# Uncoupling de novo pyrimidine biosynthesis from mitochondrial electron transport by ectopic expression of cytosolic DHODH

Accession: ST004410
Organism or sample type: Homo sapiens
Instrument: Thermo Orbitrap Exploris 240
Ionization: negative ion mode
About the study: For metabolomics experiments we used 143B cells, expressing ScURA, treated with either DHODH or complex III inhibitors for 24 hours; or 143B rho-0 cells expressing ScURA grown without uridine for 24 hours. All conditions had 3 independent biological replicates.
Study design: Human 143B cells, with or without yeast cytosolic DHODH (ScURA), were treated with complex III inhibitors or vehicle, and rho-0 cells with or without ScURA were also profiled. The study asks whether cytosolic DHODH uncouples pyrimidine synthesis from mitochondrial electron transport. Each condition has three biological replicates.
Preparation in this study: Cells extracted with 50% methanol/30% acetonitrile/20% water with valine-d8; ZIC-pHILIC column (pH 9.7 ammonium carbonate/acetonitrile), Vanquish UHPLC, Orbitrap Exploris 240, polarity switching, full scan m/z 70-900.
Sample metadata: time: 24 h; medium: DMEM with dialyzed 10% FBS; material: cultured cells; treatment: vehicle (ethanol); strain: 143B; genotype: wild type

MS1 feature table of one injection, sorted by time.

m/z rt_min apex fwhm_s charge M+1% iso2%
494.814 15.94 1.6e5 21 - - -
60.986 15.96 6.7e5 12 - - -
234.894 15.96 2.0e5 29 - - -
102.056 15.96 1.4e5 28 - - -
86.975 15.97 7.5e5 38 - - -
162.982 15.97 9.9e4 13 - - -
196.939 15.99 1.7e6 5 - - -
460.830 16.00 2.3e5 21 - - -
234.936 16.00 1.7e5 24 - - -
143.108 16.02 1.5e5 5 - - -
60.987 16.03 4.0e5 11 - - -
652.768 16.03 2.8e5 7 - - -
89.043 16.03 1.5e5 19 - - -
157.087 16.03 1.5e5 24 - - -
239.140 16.05 3.6e5 20 - - -
435.844 16.05 1.2e5 9 - - -
432.840 16.07 3.0e5 37 - - -
184.961 16.07 2.3e5 27 - - -
199.134 16.07 1.7e5 22 - - -
68.996 16.10 1.7e5 15 - - -
115.076 16.11 1.1e5 10 - - -
60.986 16.13 4.4e5 5 - - -
636.794 16.13 2.7e5 25 - - -
410.858 16.14 3.6e5 18 - - -
131.071 16.14 1.2e5 7 - - -
74.025 16.16 2.2e5 17 - - -
388.876 16.16 1.7e5 16 - - -
93.001 16.16 8.5e4 8 - - -
196.939 16.18 2.2e6 14 - - -
214.937 16.18 3.9e5 20 - - -
60.981 16.18 1.9e5 22 - - -
252.905 16.18 1.4e5 6 - - -
293.176 16.18 1.3e5 7 - - -
226.863 16.19 4.0e5 19 - - -
166.994 16.21 1.6e5 22 - - -
87.009 16.22 2.1e5 52 - - -
586.822 16.24 1.9e5 11 - - -
165.041 16.24 1.3e5 7 - - -
60.999 16.25 5.8e5 6 - - -
285.271 16.25 2.2e5 11 - - -
269.249 16.25 2.2e5 31 - - -
790.776 16.25 1.6e5 10 - - -
416.866 16.27 8.1e5 38 - - -
78.959 16.27 4.3e5 13 - - -
196.939 16.28 2.1e6 6 - - -
96.970 16.28 6.3e5 82 - - -
630.786 16.28 2.1e5 17 - - -
608.805 16.28 1.6e5 16 - - -
248.887 16.28 1.2e5 5 - - -
592.830 16.30 5.0e5 34 - - -
185.155 16.30 1.6e5 20 - - -
614.812 16.32 3.9e5 29 - - -
89.043 16.32 1.5e5 8 - - -
143.071 16.32 1.5e5 37 - - -
87.045 16.35 2.2e5 37 - - -
249.885 16.35 2.1e5 26 - - -
410.849 16.36 1.7e5 30 - - -
293.176 16.38 1.6e5 19 - - -
196.939 16.39 2.1e6 9 - - -
71.014 16.39 1.3e5 8 - - -
199.000 16.41 1.5e5 18 - - -
157.087 16.41 1.5e5 17 - - -
394.884 16.42 8.7e5 86 - - -
156.946 16.44 1.5e6 57 - - -
274.882 16.44 5.7e5 14 - - -
191.020 16.44 3.8e5 38 - - -
388.876 16.44 1.5e5 14 - - -
128.997 16.44 1.5e5 25 - - -
285.271 16.44 1.5e5 7 - - -
98.967 16.47 1.9e5 11 - - -
175.960 16.49 2.3e5 62 - - -
388.867 16.49 1.1e5 5 - - -
281.161 16.50 2.2e5 43 - - -
89.024 16.52 3.3e5 15 - - -
88.040 16.53 1.7e5 5 - - -
82.030 16.53 1.5e5 16 - - -
570.848 16.55 7.3e5 45 - - -
78.959 16.55 3.9e5 15 - - -
746.812 16.55 3.1e5 37 - - -
176.961 16.56 2.8e5 39 - - -
85.030 16.56 2.3e5 60 - - -
90.934 16.56 1.1e5 12 - - -
94.993 16.58 2.5e5 22 - - -
90.971 16.60 2.3e5 28 - - -
93.001 16.60 1.4e5 9 - - -
101.024 16.61 3.4e5 14 - - -
78.959 16.63 4.0e5 7 - - -
216.925 16.63 2.0e5 16 - - -
394.871 16.64 2.0e5 39 - - -
255.224 16.64 1.4e5 8 - - -
109.041 16.66 5.0e5 8 - - -
83.025 16.66 4.3e5 9 - - -
68.014 16.66 3.1e5 8 - - -
111.020 16.66 1.4e5 10 - - -
94.991 16.67 2.4e5 83 - - -
96.009 16.69 1.1e5 7 - - -
61.000 16.71 5.8e5 7 - - -
60.986 16.71 5.4e5 10 - - -
106.041 16.71 2.9e5 8 - - -
274.886 16.71 1.0e5 7 - - -
165.041 16.72 1.9e5 13 - - -
570.836 16.74 1.5e5 12 - - -
199.000 16.74 1.2e5 7 - - -
196.939 16.75 2.2e6 15 - - -
91.022 16.75 8.3e5 191 - - -
184.961 16.75 2.0e5 15 - - -
213.150 16.77 1.4e5 29 - - -
388.867 16.78 1.7e5 13 - - -
281.161 16.82 1.8e5 4 - - -
256.918 16.82 1.7e5 36 - - -
227.202 16.83 4.2e5 60 - - -
724.830 16.83 2.7e5 16 - - -
249.885 16.83 2.5e5 35 - - -
272.924 16.83 2.1e5 25 - - -
196.939 16.85 1.9e6 9 - - -
297.244 16.85 3.7e5 20 - - -
78.959 16.85 2.9e5 11 - - -
185.118 16.85 2.5e5 89 - - -
372.902 16.86 1.5e6 74 - - -
234.923 16.86 3.1e5 22 - - -
372.890 16.86 2.0e5 48 - - -
768.795 16.88 3.3e5 12 - - -
374.878 16.88 2.4e5 28 - - -
162.982 16.88 1.9e5 18 - - -
143.071 16.88 1.6e5 28 - - -
199.000 16.88 1.6e5 7 - - -
116.929 16.89 3.5e5 4 - - -
199.134 16.89 1.9e5 18 - - -
526.884 16.92 8.3e5 43 - - -
171.103 16.92 3.9e5 40 - - -
248.887 16.92 1.8e5 59 - - -
82.030 16.92 1.3e5 6 - - -
185.155 16.92 1.2e5 12 - - -
548.866 16.94 9.9e5 51 - - -
98.967 16.94 1.9e5 32 - - -
115.040 16.96 3.7e5 22 - - -
570.836 16.99 1.4e5 15 - - -
86.975 17.00 4.7e5 21 - - -
74.025 17.02 3.1e5 13 - - -
234.936 17.02 2.3e5 10 - - -
87.045 17.02 2.2e5 53 - - -
572.825 17.02 1.5e5 8 - - -
255.224 17.02 1.1e5 8 - - -
117.019 17.03 2.5e5 53 - - -
410.849 17.05 1.7e5 17 - - -
294.916 17.05 1.5e5 20 - - -
97.041 17.07 1.5e5 7 - - -
272.934 17.07 1.5e5 5 - - -
60.009 17.08 1.7e6 14 - - -
230.914 17.08 2.9e5 63 - - -
78.959 17.08 2.8e5 19 - - -
281.161 17.08 1.7e5 22 - - -
256.918 17.08 1.6e5 12 - - -
93.001 17.08 1.4e5 10 - - -
83.025 17.10 1.1e6 8 - - -
106.041 17.10 6.6e5 7 - - -
68.014 17.10 4.6e5 7 - - -
226.864 17.10 3.8e5 17 - - -
86.025 17.10 2.1e5 14 - - -
68.996 17.10 1.5e5 10 - - -
410.858 17.11 1.2e5 12 - - -
213.186 17.13 1.3e5 16 - - -
140.978 17.13 8.2e4 7 - - -
61.008 17.14 1.9e5 14 - - -
175.960 17.22 1.4e5 8 - - -
768.794 17.24 1.3e5 7 - - -
241.217 17.25 4.2e5 12 - - -
165.041 17.25 1.6e5 11 - - -
281.249 17.27 2.9e5 8 - - -
285.271 17.27 1.5e5 12 - - -
162.960 17.30 3.5e5 7 - - -
122.968 17.30 2.4e5 8 - - -
194.906 17.30 2.1e5 8 - - -
71.014 17.30 1.4e5 10 - - -
196.939 17.33 1.7e6 16 - - -
156.946 17.33 8.8e5 17 - - -
106.041 17.33 5.6e5 8 - - -
109.041 17.33 5.4e5 10 - - -
256.918 17.35 1.3e5 7 - - -
61.000 17.36 4.4e5 4 - - -
199.000 17.36 1.8e5 19 - - -
253.217 17.38 4.1e5 8 - - -
82.030 17.38 2.0e5 10 - - -
236.931 17.39 6.1e5 97 - - -
157.123 17.39 2.6e5 51 - - -
176.961 17.39 1.9e5 15 - - -
234.924 17.41 2.5e5 7 - - -
94.993 17.41 1.9e5 15 - - -
143.071 17.41 1.5e5 15 - - -
342.895 17.41 1.3e5 8 - - -
117.019 17.44 1.9e5 28 - - -
116.929 17.46 6.4e5 6 - - -
199.000 17.47 1.8e5 5 - - -
235.121 17.49 3.6e5 16 - - -
60.986 17.50 5.5e5 9 - - -
87.009 17.50 2.3e5 5 - - -
128.997 17.52 2.0e5 60 - - -
258.913 17.53 6.7e5 69 - - -
213.186 17.53 1.4e5 7 - - -
396.860 17.53 1.3e5 6 - - -
257.240 17.55 4.2e5 12 - - -
285.271 17.57 2.2e5 16 - - -
196.939 17.58 1.6e6 39 - - -
438.848 17.58 3.3e5 10 - - -
78.959 17.58 2.9e5 10 - - -
221.155 17.60 2.7e5 16 - - -
85.030 17.60 2.4e5 10 - - -
115.076 17.60 1.2e5 8 - - -
96.970 17.63 7.0e5 91 - - -
129.056 17.64 2.7e5 23 - - -
237.134 17.64 2.6e5 31 - - -
199.134 17.64 1.9e5 11 - - -
298.906 17.68 1.4e5 8 - - -
294.916 17.69 2.2e5 12 - - -
185.118 17.69 2.2e5 40 - - -
184.961 17.69 2.0e5 35 - - -
478.840 17.71 2.2e5 9 - - -
324.885 17.71 1.3e5 6 - - -
60.999 17.72 6.3e5 5 - - -
269.212 17.74 7.4e5 36 - - -
226.864 17.74 4.2e5 22 - - -
163.062 17.74 2.9e5 8 - - -
140.978 17.74 1.6e5 8 - - -
91.022 17.77 6.8e5 53 - - -
74.025 17.77 1.4e5 9 - - -
185.155 17.80 1.7e5 6 - - -
60.987 17.82 6.3e5 5 - - -
364.877 17.83 2.3e5 20 - - -
194.906 17.83 2.2e5 24 - - -
85.030 17.85 1.9e5 14 - - -
60.980 17.85 1.8e5 12 - - -
430.993 17.85 1.7e5 13 - - -
224.916 17.86 1.6e5 8 - - -
60.987 17.88 6.1e5 16 - - -
226.862 17.88 5.3e5 67 - - -
224.166 17.88 1.9e5 16 - - -
294.916 17.88 1.6e5 11 - - -
269.249 17.89 2.2e5 46 - - -
98.967 17.89 1.7e5 17 - - -
60.009 17.93 6.9e5 30 - - -
285.271 17.93 1.9e5 24 - - -
87.009 17.93 1.8e5 29 - - -
165.041 17.93 1.6e5 8 - - -
281.161 17.94 1.3e5 7 - - -
129.056 17.96 2.0e5 76 - - -
342.895 17.96 2.0e5 31 - - -
430.993 17.97 1.5e5 4 - - -
205.160 18.00 6.6e5 8 - - -
78.959 18.03 1.8e5 11 - - -
293.176 18.05 2.0e5 40 - - -
184.961 18.08 2.1e5 20 - - -
89.043 18.08 1.8e5 8 - - -
316.898 18.08 1.6e5 7 - - -
224.916 18.08 1.5e5 7 - - -
364.877 18.10 2.8e5 20 - - -
169.098 18.10 1.8e5 9 - - -
166.994 18.11 1.8e5 9 - - -
117.019 18.13 1.9e5 42 - - -
237.134 18.18 2.7e5 55 - - -
84.009 18.18 2.5e5 10 - - -
294.904 18.18 2.0e5 13 - - -
294.915 18.19 1.6e5 7 - - -
102.056 18.24 1.5e5 13 - - -
271.228 18.24 1.4e5 6 - - -
116.929 18.27 7.3e5 4 - - -
430.848 18.29 2.2e5 9 - - -
94.993 18.29 1.9e5 15 - - -
61.000 18.32 5.9e5 8 - - -
196.939 18.33 7.9e5 10 - - -
226.862 18.38 4.5e5 9 - - -
162.960 18.40 5.2e5 32 - - -
87.045 18.40 1.7e5 19 - - -
87.009 18.41 2.0e5 10 - - -
158.944 18.43 1.5e5 9 - - -
281.161 18.45 2.5e5 9 - - -
310.878 18.45 2.1e5 17 - - -
224.916 18.48 1.9e5 20 - - -
60.999 18.49 7.6e5 5 - - -
196.939 18.49 6.1e5 8 - - -
206.047 18.49 1.7e5 9 - - -
269.249 18.49 1.6e5 7 - - -
204.913 18.51 2.5e5 23 - - -
281.249 18.52 2.8e5 39 - - -
377.982 18.54 1.3e5 7 - - -
60.999 18.57 6.4e5 8 - - -
166.994 18.57 1.5e5 17 - - -
285.271 18.62 1.3e5 7 - - -
416.841 18.62 1.2e5 6 - - -
60.991 18.63 9.9e5 11 - - -
226.864 18.67 4.2e5 15 - - -
89.043 18.68 2.1e5 24 - - -
184.968 18.68 2.0e5 30 - - -
162.960 18.70 5.8e5 21 - - -
60.999 18.70 5.0e5 5 - - -
199.000 18.70 2.0e5 61 - - -
184.961 18.73 2.0e5 7 - - -
310.878 18.73 1.9e5 28 - - -
102.056 18.73 1.3e5 5 - - -
140.978 18.76 2.9e5 30 - - -
350.869 18.76 1.9e5 21 - - -
87.009 18.76 1.7e5 7 - - -
115.076 18.78 1.3e5 10 - - -
162.960 18.83 6.3e5 13 - - -
281.161 18.83 2.2e5 8 - - -
165.041 18.83 1.7e5 7 - - -
184.968 18.84 1.5e5 7 - - -
205.160 18.86 2.0e5 16 - - -
269.249 18.88 2.2e5 7 - - -
60.986 18.89 7.0e5 10 - - -
312.914 18.91 2.7e5 90 - - -
146.966 18.91 2.3e5 16 - - -
116.929 18.92 8.0e5 3 - - -
268.924 18.92 2.6e5 9 - - -
297.244 18.96 2.9e5 14 - - -
224.916 18.96 2.8e5 31 - - -
91.022 18.99 7.3e5 118 - - -
199.170 18.99 5.1e5 27 - - -
61.000 18.99 4.9e5 7 - - -
258.913 18.99 2.3e5 5 - - -
184.968 19.02 1.7e5 15 - - -
80.012 19.04 2.3e5 17 - - -
224.166 19.04 2.0e5 32 - - -
255.237 19.04 1.9e5 6 - - -
264.908 19.05 1.7e5 18 - - -
226.864 19.07 5.9e5 14 - - -
221.155 19.07 2.1e5 19 - - -
85.030 19.08 1.8e5 21 - - -
102.056 19.08 1.3e5 9 - - -
205.160 19.10 1.4e5 6 - - -
89.043 19.12 1.6e5 12 - - -
162.960 19.13 6.0e5 104 - - -
146.966 19.13 1.8e5 16 - - -
60.990 19.16 7.5e5 6 - - -
165.041 19.18 1.9e5 20 - - -
87.009 19.18 1.4e5 8 - - -
237.134 19.21 1.9e5 20 - - -
271.228 19.21 1.8e5 10 - - -
213.186 19.21 1.7e5 21 - - -
60.987 19.23 6.1e5 10 - - -
312.011 19.23 3.8e5 39 - - -
224.166 19.23 1.6e5 6 - - -
84.009 19.24 2.6e5 33 - - -
115.077 19.24 2.0e5 7 - - -
290.029 19.26 1.7e5 13 - - -
87.045 19.28 1.7e5 25 - - -
430.993 19.31 1.6e5 10 - - -
206.047 19.32 2.9e5 30 - - -
60.987 19.34 7.1e5 8 - - -
64.001 19.36 1.9e5 13 - - -
60.995 19.39 1.2e6 9 - - -
166.994 19.41 1.7e5 15 - - -
228.932 19.42 9.3e5 218 - - -
334.896 19.42 5.1e5 52 - - -
146.966 19.44 2.3e5 16 - - -
98.967 19.45 2.6e5 34 - - -
129.056 19.47 2.4e5 26 - - -
293.176 19.47 2.3e5 47 - - -
269.249 19.47 1.5e5 13 - - -
61.000 19.49 5.4e5 9 - - -
60.987 19.50 6.0e5 17 - - -
206.047 19.50 2.4e5 14 - - -
311.169 19.57 1.5e5 11 - - -
143.071 19.58 1.7e5 19 - - -
163.062 19.60 4.2e5 8 - - -
294.904 19.60 3.4e5 47 - - -
115.077 19.63 2.0e5 27 - - -
237.134 19.65 2.0e5 12 - - -
255.224 19.65 1.3e5 9 - - -
162.982 19.66 2.1e5 20 - - -
312.011 19.68 2.8e5 32 - - -
60.980 19.70 1.6e5 9 - - -
184.968 19.71 2.1e5 7 - - -
268.924 19.71 1.9e5 12 - - -
226.862 19.73 5.4e5 32 - - -
416.841 19.73 2.2e5 24 - - -
224.916 19.73 2.1e5 20 - - -
185.082 19.74 1.2e5 8 - - -
206.950 19.76 3.1e5 14 - - -
206.047 19.78 2.2e5 7 - - -
143.108 19.78 1.8e5 30 - - -
166.994 19.81 1.4e5 10 - - -
75.009 19.84 5.5e5 65 - - -
199.000 19.86 2.0e5 81 - - -
165.041 19.86 1.8e5 10 - - -
96.009 19.87 1.6e5 16 - - -
213.150 19.87 1.5e5 12 - - -
310.878 19.91 2.3e5 49 - - -
89.043 19.91 2.0e5 6 - - -
101.024 19.92 2.0e5 25 - - -
80.012 19.94 1.9e5 15 - - -
87.009 19.94 1.9e5 16 - - -
98.967 19.96 2.3e5 41 - - -
60.986 19.97 5.8e5 11 - - -
101.061 19.99 1.8e6 474 - - -
268.924 19.99 2.6e5 40 - - -
416.841 19.99 1.6e5 8 - - -
60.999 20.00 7.3e5 6 - - -
87.045 20.00 1.9e5 17 - - -
188.939 20.02 4.4e5 34 - - -
206.047 20.02 2.3e5 9 - - -
